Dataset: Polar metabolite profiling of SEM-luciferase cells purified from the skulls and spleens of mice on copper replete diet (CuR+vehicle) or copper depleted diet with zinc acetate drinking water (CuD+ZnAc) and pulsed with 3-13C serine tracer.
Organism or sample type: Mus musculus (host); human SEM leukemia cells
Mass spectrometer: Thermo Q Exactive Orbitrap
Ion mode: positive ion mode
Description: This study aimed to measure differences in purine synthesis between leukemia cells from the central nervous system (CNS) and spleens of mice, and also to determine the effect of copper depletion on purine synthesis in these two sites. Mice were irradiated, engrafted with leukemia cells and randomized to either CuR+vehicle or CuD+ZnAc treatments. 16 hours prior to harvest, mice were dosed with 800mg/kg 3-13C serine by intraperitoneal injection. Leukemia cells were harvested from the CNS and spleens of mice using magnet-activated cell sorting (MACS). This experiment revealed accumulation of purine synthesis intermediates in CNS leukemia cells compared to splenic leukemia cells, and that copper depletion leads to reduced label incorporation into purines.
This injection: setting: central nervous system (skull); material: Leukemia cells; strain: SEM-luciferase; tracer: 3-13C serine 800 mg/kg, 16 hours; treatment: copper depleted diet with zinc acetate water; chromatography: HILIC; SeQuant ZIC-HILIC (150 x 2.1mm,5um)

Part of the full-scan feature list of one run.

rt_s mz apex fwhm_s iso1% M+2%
544 390.968 2.8e5 11 - -
544 320.060 2.8e5 11 - -
544 343.279 2.5e5 7 - -
544 394.961 2.2e5 8 - -
544 193.158 2.2e5 36 - -
544 209.042 2.0e5 15 - -
544 411.355 1.9e5 13 - -
546 310.101 5.6e5 32 - -
546 528.988 5.3e5 9 43 85
546 216.982 4.9e5 10 - -
546 175.024 4.2e5 10 - -
546 538.043 4.0e5 11 - -
546 438.195 2.6e5 49 - -
546 196.060 2.5e5 37 - -
546 540.040 2.4e5 13 - -
546 133.060 2.4e5 28 - -
546 190.107 2.3e5 30 - -
546 378.971 2.3e5 9 - -
546 118.065 2.2e5 19 - -
546 283.165 1.7e5 15 - -
547 378.049 1.2e6 16 - -
547 526.992 6.8e5 10 - -
547 302.052 6.6e5 14 - -
547 613.125 6.0e5 17 - -
547 190.046 5.6e5 10 - -
547 356.070 5.2e5 14 - -
547 286.239 5.0e5 21 - -
547 250.992 3.8e5 11 - -
547 277.034 2.8e5 7 - -
547 157.079 2.4e5 17 - -
547 389.052 2.2e5 9 - -
547 358.105 2.1e5 8 - -
547 413.371 1.6e5 13 - -
548 448.022 1.2e6 14 30 -
548 230.061 1.1e6 25 - -
548 352.304 6.1e5 48 - -
548 309.117 4.9e5 18 - -
548 328.111 4.2e5 15 - -
548 281.130 3.9e5 5 - -
548 376.974 3.9e5 13 - -
548 321.040 3.2e5 16 - -
548 210.194 2.7e5 69 - -
548 482.168 2.5e5 10 - -
548 251.179 2.3e5 7 - -
548 249.102 2.3e5 15 - -
548 158.080 2.0e5 30 - -
548 681.451 1.8e5 10 - -
548 247.160 1.8e5 13 - -
548 184.043 1.6e5 16 - -
548 429.363 1.4e5 16 - -
549 843.102 4.3e5 8 - -
549 184.142 4.1e5 6 - -
549 392.965 3.4e5 11 - -
549 159.157 3.3e5 164 - -
549 360.133 2.9e5 24 - -
549 173.201 2.6e5 26 - -
549 239.047 2.6e5 5 - -
549 290.018 2.4e5 9 - -
549 523.105 2.4e5 7 - -
549 442.093 1.9e5 13 - -
549 294.084 1.5e5 8 - -
550 97.028 4.9e5 8 - -
550 238.088 4.1e5 11 - -
550 302.007 2.6e5 18 - -
550 272.009 2.1e5 11 - -
550 87.091 2.0e5 24 - -
550 220.078 1.9e5 7 - -
551 198.036 1.2e6 17 - -
551 216.045 3.6e5 15 - -
551 302.232 2.7e5 24 - -
551 205.189 2.0e5 17 - -
551 428.114 1.7e5 20 - -
553 497.027 1.3e6 9 14 -
553 270.093 1.1e6 16 - -
553 522.102 1.0e6 11 - -
553 412.367 5.4e5 307 - -
553 511.048 5.3e5 8 - -
553 829.073 4.1e5 11 - -
553 453.029 3.0e5 7 - -
553 110.034 2.7e5 11 - -
553 249.057 2.5e5 17 - -
553 322.029 2.3e5 13 - -
553 273.991 2.2e5 8 - -
553 519.005 1.9e5 7 - -
553 184.096 1.6e5 13 - -
553 150.127 1.6e5 8 - -
553 245.188 1.2e5 9 - -
554 302.075 6.7e5 17 - -
554 761.556 5.6e5 46 - -
554 511.065 5.6e5 11 - -
554 663.072 4.4e5 9 - -
554 330.032 4.0e5 11 - -
554 246.110 4.0e5 14 - -
554 600.015 3.5e5 13 - -
554 380.148 3.2e5 101 - -
554 932.069 2.9e5 9 - -
554 285.084 2.8e5 36 - -
554 152.070 2.7e5 26 - -
554 621.987 2.7e5 6 - -
554 280.093 2.2e5 34 - -
554 273.245 2.1e5 14 - -
554 138.091 2.1e5 32 - -
554 190.070 2.0e5 11 - -
554 273.007 1.4e5 10 - -
555 358.081 2.4e5 23 - -
555 104.110 1.9e5 11 - -
555 127.061 1.9e5 14 - -
555 340.012 1.8e5 9 - -
556 97.028 1.3e6 15 - -
556 158.044 4.0e5 28 - -
556 342.053 3.9e5 15 - -
556 205.080 3.0e5 25 - -
556 677.099 2.7e5 5 - -
556 217.079 2.1e5 23 - -
557 766.067 9.2e5 9 32 -
557 160.060 8.4e5 28 - -
557 349.001 4.0e5 11 - -
557 774.015 3.0e5 9 - -
557 472.067 2.9e5 14 - -
557 255.002 2.3e5 18 - -
558 508.076 4.9e5 14 - -
558 337.026 4.1e5 16 - -
558 626.004 3.6e5 10 - -
558 172.071 3.3e5 15 - -
558 393.083 3.1e5 25 - -
558 663.980 2.9e5 9 - -
558 649.044 2.7e5 8 - -
558 227.063 2.7e5 15 - -
558 178.070 2.6e5 31 - -
558 916.115 2.2e5 9 - -
558 946.126 2.1e5 7 - -
558 237.191 1.9e5 32 - -
558 149.057 1.6e5 8 - -
558 442.338 1.5e5 14 - -
558 473.235 1.3e5 9 - -
559 256.088 1.2e6 26 - -
559 213.014 7.5e5 14 - -
559 235.052 5.9e5 15 - -
559 427.987 5.3e5 11 - -
559 296.052 3.9e5 20 - -
559 192.032 3.9e5 17 - -
559 350.059 3.7e5 15 - -
559 148.079 2.7e5 25 - -
559 792.126 2.1e5 7 - -
559 784.551 1.7e5 10 - -
559 633.038 1.5e5 9 - -
559 113.034 1.4e5 9 - -
559 597.024 1.4e5 7 - -
561 467.987 8.3e5 16 26 -
561 446.069 6.4e5 13 - -
561 244.052 4.5e5 14 - -
561 639.038 3.2e5 10 - -
561 932.100 3.2e5 9 - -
561 337.065 2.3e5 15 - -
562 449.979 1.3e6 16 44 -
562 877.008 9.2e5 10 37 -
562 278.077 6.6e5 16 - -
562 660.009 6.3e5 13 44 25
562 247.087 5.7e5 15 - -
562 184.006 5.1e5 21 - -
562 232.124 5.1e5 15 - -
562 832.008 3.9e5 11 - -
562 810.569 3.8e5 42 - -
562 465.963 3.7e5 11 - -
562 257.036 3.4e5 16 - -
562 742.055 2.8e5 7 - -
562 598.008 2.7e5 7 - -
562 124.058 2.5e5 82 - -
562 427.062 2.4e5 10 - -
562 263.068 2.4e5 29 - -
562 96.044 2.0e5 18 - -
562 650.434 2.0e5 11 - -
562 138.068 1.9e5 10 - -
562 403.096 1.9e5 11 - -
562 107.008 1.8e5 8 - -
562 780.069 1.3e5 6 - -
563 775.067 3.9e5 7 - -
563 254.102 2.5e5 24 - -
563 505.981 1.9e5 10 - -
563 708.480 1.9e5 15 - -
563 251.179 1.8e5 18 - -
563 204.080 1.7e5 8 - -
563 137.058 1.6e5 9 - -
563 71.336 1.4e5 5 - -
564 184.142 3.9e5 6 - -
564 646.008 3.0e5 8 - -
564 370.033 2.7e5 11 - -
564 117.102 2.4e5 22 - -
564 237.031 1.8e5 8 - -
564 396.177 1.8e5 14 - -
564 378.062 1.6e5 13 - -
565 402.065 9.2e5 13 - -
565 239.027 7.6e5 13 - -
565 791.123 7.0e5 13 - -
565 755.110 5.4e5 13 - -
565 251.081 3.6e5 14 - -
565 322.063 3.4e5 13 - -
565 384.058 2.5e5 11 - -
565 184.091 2.4e5 17 - -
565 273.246 2.2e5 5 - -
565 263.042 1.8e5 14 - -
566 360.097 1.2e6 15 22 -
566 137.064 8.1e5 21 - -
566 649.431 7.5e5 31 - -
566 98.984 7.3e5 8 - -
566 126.054 4.4e5 17 - -
566 187.079 4.3e5 14 - -
566 253.061 4.2e5 17 - -
566 256.024 3.8e5 16 - -
566 572.034 3.2e5 14 - -
566 319.111 2.6e5 13 - -
566 296.086 2.3e5 24 - -
566 812.582 1.9e5 6 - -
566 236.091 1.4e5 6 - -
566 506.224 1.3e5 5 - -
567 114.091 1.2e6 46 - -
567 255.058 7.5e5 11 - -
567 184.085 6.5e5 31 - -
567 365.050 5.4e5 14 - -
567 174.039 4.9e5 18 - -
567 262.096 4.5e5 11 - -
567 424.066 4.3e5 11 - -
567 300.072 3.1e5 13 - -
567 325.062 3.0e5 23 - -
567 844.406 2.9e5 23 54 -
567 426.966 2.7e5 7 - -
567 307.054 2.7e5 22 - -
567 365.087 2.4e5 23 - -
567 123.043 2.2e5 8 - -
567 113.023 1.9e5 17 - -
567 71.938 1.9e5 59 - -
567 174.075 1.9e5 9 - -
567 150.112 1.7e5 10 - -
567 358.121 1.7e5 5 - -
567 124.039 1.6e5 53 - -
569 324.045 1.2e6 11 - -
569 129.018 2.5e5 22 - -
569 353.045 2.5e5 9 - -
569 783.020 2.4e5 7 - -
569 129.065 2.1e5 25 - -
569 174.997 1.9e5 20 - -
569 142.122 1.6e5 21 - -
570 466.033 7.6e5 10 - -
570 131.033 6.7e5 26 - -
570 276.109 4.1e5 13 - -
570 480.059 4.1e5 14 - -
570 456.051 3.5e5 7 - -
570 232.077 3.0e5 36 - -
570 776.052 3.0e5 7 - -
570 289.045 2.5e5 79 - -
570 401.050 1.9e5 5 - -
570 83.232 1.8e5 9 - -
570 222.109 1.8e5 18 - -
570 202.107 1.7e5 13 - -
570 209.042 1.7e5 8 - -
570 156.028 1.6e5 14 - -
570 184.053 1.4e5 13 - -
571 545.994 8.1e5 10 - -
571 245.036 8.1e5 15 - -
571 771.058 8.1e5 8 - -
571 356.006 4.0e5 9 - -
571 184.086 3.2e5 8 - -
571 801.032 2.8e5 6 - -
571 411.141 2.6e5 21 - -
571 83.233 2.0e5 7 - -
572 112.039 1.1e6 41 - -
572 277.093 5.1e5 9 - -
572 756.141 4.9e5 11 - -
572 912.080 4.2e5 6 - -
572 497.012 4.2e5 11 - -
572 646.054 3.6e5 17 - -
572 377.147 3.1e5 22 - -
572 274.084 2.9e5 9 - -
572 416.049 2.5e5 8 - -
572 965.076 2.1e5 16 - -
572 607.046 2.0e5 8 - -
572 209.152 1.8e5 9 - -
572 205.189 1.8e5 118 - -
573 851.064 1.1e6 10 31 -
573 590.989 7.8e5 14 47 28
573 732.010 7.0e5 13 - -
573 386.042 3.8e5 11 - -
573 489.060 2.8e5 7 - -
573 897.164 2.2e5 8 - -
573 762.561 2.0e5 24 - -
573 313.131 1.6e5 21 - -
574 484.077 4.9e5 23 - -
574 873.036 4.1e5 9 - -
574 141.980 3.4e5 7 - -
574 778.567 2.5e5 5 - -
574 466.082 1.9e5 13 - -
575 142.020 1.3e6 10 - -
575 371.017 1.1e6 21 - -
575 532.086 4.9e5 15 - -
575 142.018 4.2e5 20 - -
575 184.140 2.9e5 15 - -
575 425.157 2.8e5 11 - -
575 142.035 2.7e5 18 - -
575 719.044 2.2e5 8 - -
575 912.135 2.1e5 21 - -
575 282.910 1.9e5 7 - -
575 401.129 1.5e5 7 - -
575 798.082 1.4e5 6 - -
577 143.023 8.9e5 15 - -
577 706.571 8.6e5 8 - -
577 988.118 7.5e5 8 - -
577 728.051 7.2e5 13 - -
577 739.073 7.0e5 10 - -
577 220.000 6.4e5 22 - -
577 446.007 5.9e5 14 - -
577 213.096 4.2e5 33 - -
577 918.106 3.5e5 7 - -
577 880.599 3.3e5 8 69 -
577 868.594 3.0e5 8 - -
577 305.002 3.0e5 13 - -
577 679.554 2.9e5 8 - -
577 259.121 2.6e5 9 - -
577 138.042 2.6e5 14 - -
577 70.760 2.6e5 13 - -
577 426.346 2.2e5 132 - -
577 577.380 2.2e5 33 - -
577 128.034 2.1e5 78 - -
577 350.310 1.9e5 20 - -
577 307.020 1.7e5 18 - -
577 401.117 1.6e5 9 - -
577 194.084 1.4e5 10 - -
578 120.966 1.2e6 29 - -
578 646.549 1.1e6 9 - -
578 913.102 1.0e6 8 32 -
578 809.585 8.2e5 9 53 -
578 717.060 7.9e5 8 - -
578 880.096 7.1e5 8 32 -
578 917.604 6.6e5 8 - -
578 757.057 5.9e5 16 - -
578 847.594 5.8e5 7 151 -
578 347.151 5.8e5 11 - -
578 342.996 5.7e5 21 - -
578 950.610 5.4e5 6 - -
578 653.040 4.1e5 11 - -
578 898.079 3.3e5 9 - -
578 788.074 3.2e5 8 - -
578 78.455 3.0e5 8 - -
578 858.083 2.9e5 9 - -
578 70.120 2.5e5 10 - -
578 549.045 2.4e5 15 - -
578 223.029 2.1e5 13 - -
578 70.119 2.1e5 11 - -
579 635.559 1.2e6 9 - -
579 787.571 7.9e5 13 - -
579 512.022 7.5e5 16 - -
579 777.082 7.3e5 8 - -
579 284.033 7.2e5 14 - -
579 246.043 6.5e5 16 - -
579 326.995 6.1e5 24 - -
579 270.140 5.3e5 11 - -
579 697.068 5.0e5 9 - -
579 576.040 5.0e5 10 - -
579 869.073 4.3e5 9 - -
579 647.051 3.8e5 9 - -
579 636.060 3.8e5 10 - -
579 407.085 3.4e5 13 - -
579 820.575 3.2e5 7 - -
579 105.104 2.8e5 43 - -
579 739.574 2.8e5 9 - -
579 320.987 2.7e5 16 - -
579 78.454 2.7e5 9 - -
579 717.560 2.6e5 6 - -
579 794.058 2.3e5 10 - -
579 400.284 2.1e5 113 - -
579 91.713 1.6e5 7 - -
580 142.020 1.4e6 14 - -
580 146.164 6.1e5 11 - -
580 205.020 5.0e5 16 - -
580 142.071 3.9e5 14 - -
580 233.062 3.4e5 16 - -
580 110.071 3.3e5 20 - -
580 214.069 2.8e5 62 - -
580 80.973 2.7e5 16 - -
580 174.075 1.9e5 45 - -
580 396.177 1.7e5 43 - -
580 140.010 1.4e5 8 - -
581 587.033 1.0e6 14 - -
581 465.992 5.8e5 15 - -
581 188.175 4.4e5 18 - -
581 353.098 3.7e5 11 - -
581 858.580 2.7e5 6 - -
581 157.079 2.4e5 23 - -
582 825.568 3.6e5 6 - -
582 723.479 2.1e5 88 - -
582 282.904 1.8e5 5 - -
583 242.122 1.8e5 5 - -
583 588.995 1.3e5 8 - -
585 306.019 5.5e5 22 - -
585 179.981 4.5e5 26 - -
585 945.074 3.3e5 6 - -
585 518.223 3.0e5 114 - -
585 232.136 2.6e5 17 - -
585 439.144 2.5e5 10 - -
585 435.194 2.5e5 78 - -
585 685.008 2.4e5 9 - -
